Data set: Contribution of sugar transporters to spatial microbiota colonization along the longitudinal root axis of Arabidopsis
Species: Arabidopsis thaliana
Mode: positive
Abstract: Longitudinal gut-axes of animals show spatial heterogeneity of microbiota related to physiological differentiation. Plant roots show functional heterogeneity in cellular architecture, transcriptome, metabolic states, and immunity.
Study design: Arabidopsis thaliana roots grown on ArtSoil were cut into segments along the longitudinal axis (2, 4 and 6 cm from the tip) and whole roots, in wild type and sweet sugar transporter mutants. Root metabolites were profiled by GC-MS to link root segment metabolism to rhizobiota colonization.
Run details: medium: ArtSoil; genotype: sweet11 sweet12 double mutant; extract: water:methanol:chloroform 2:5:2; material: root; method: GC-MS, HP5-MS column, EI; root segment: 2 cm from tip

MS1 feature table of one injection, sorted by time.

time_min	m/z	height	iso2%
15.58	270.2	7.2e3	-
15.58	221.0	5.4e3	13
15.58	295.1	2.4e3	-
15.58	369.0	1.1e3	-
15.58	281.0	2.8e3	-
15.60	140.0	5.8e3	-
15.63	87.0	2.9e3	-
15.63	141.0	1.6e3	-
15.63	72.1	9.8e3	-
15.63	257.2	9.1e3	-
15.63	111.1	9.1e3	-
15.63	71.1	9.1e3	-
15.63	84.1	8.7e3	-
15.63	61.0	8.6e3	-
15.63	105.0	8.6e3	-
15.63	89.0	7.5e3	-
15.63	109.0	6.5e3	-
15.63	99.0	6.3e3	-
15.63	112.1	6.0e3	-
15.63	85.1	6.0e3	-
15.63	215.1	5.8e3	-
15.63	70.1	5.8e3	-
15.63	173.1	5.2e3	-
15.63	135.1	5.0e3	26
15.63	101.0	4.6e3	-
15.63	157.0	4.6e3	-
15.63	107.0	4.4e3	-
15.63	115.0	4.2e3	-
15.63	121.1	3.7e3	-
15.63	174.1	3.6e3	-
15.63	86.1	3.4e3	-
15.63	125.0	3.3e3	-
15.63	82.0	3.2e3	-
15.63	230.1	3.1e3	-
15.63	91.0	3.0e3	-
15.63	154.1	2.8e3	-
15.63	189.0	2.7e3	-
15.63	123.0	2.5e3	-
15.63	272.1	2.5e3	-
15.63	216.1	2.2e3	-
15.63	155.0	2.2e3	-
15.63	209.1	2.2e3	-
15.63	139.0	2.2e3	-
15.63	142.0	1.7e3	-
15.63	90.0	1.6e3	-
15.63	102.0	1.5e3	-
15.63	167.1	1.4e3	-
15.63	151.0	1.2e3	-
15.63	196.1	1.2e3	-
15.63	297.1	1.1e3	-
15.64	299.2	7.4e3	8
15.64	227.1	6.5e3	-
15.64	188.1	5.5e3	-
15.64	213.1	5.0e3	-
15.64	93.0	4.5e3	-
15.64	283.2	4.4e3	-
15.64	241.1	4.4e3	-
15.64	199.1	4.3e3	-
15.64	195.1	4.0e3	-
15.64	96.0	3.5e3	-
15.64	204.0	3.4e3	-
15.64	327.2	3.0e3	-
15.64	258.1	2.8e3	-
15.64	255.1	2.8e3	-
15.64	68.0	2.8e3	-
15.64	110.0	2.7e3	-
15.64	113.0	2.5e3	-
15.64	311.2	2.3e3	-
15.64	153.1	2.1e3	-
15.64	182.1	2.0e3	-
15.64	88.0	1.8e3	-
15.64	175.1	1.7e3	-
15.64	163.0	1.6e3	-
15.64	214.1	1.5e3	-
15.64	181.0	1.5e3	-
15.64	168.1	1.4e3	-
15.64	259.1	1.3e3	-
15.64	220.1	1.2e3	-
15.64	361.1	6.3e3	18
15.64	219.1	2.4e3	-
15.64	231.1	2.0e3	-
15.64	108.0	1.1e3	-
15.64	169.0	2.3e3	-
15.70	282.2	2.4e3	-
15.70	292.1	3.3e3	19
15.70	307.1	1.3e3	-
15.70	318.1	1.1e3	-
15.71	333.1	3.7e3	16
15.71	305.1	3.3e3	-
15.71	319.1	3.1e3	-
15.73	201.1	1.8e3	-
15.73	204.0	2.8e3	-
15.73	234.0	2.3e3	-
15.73	264.0	1.4e3	-
15.73	206.0	1.3e3	-
15.87	128.0	1.6e3	-
15.88	221.0	2.6e3	-
15.88	156.0	1.9e3	-
15.88	354.0	1.1e3	-
15.92	333.1	1.5e3	-
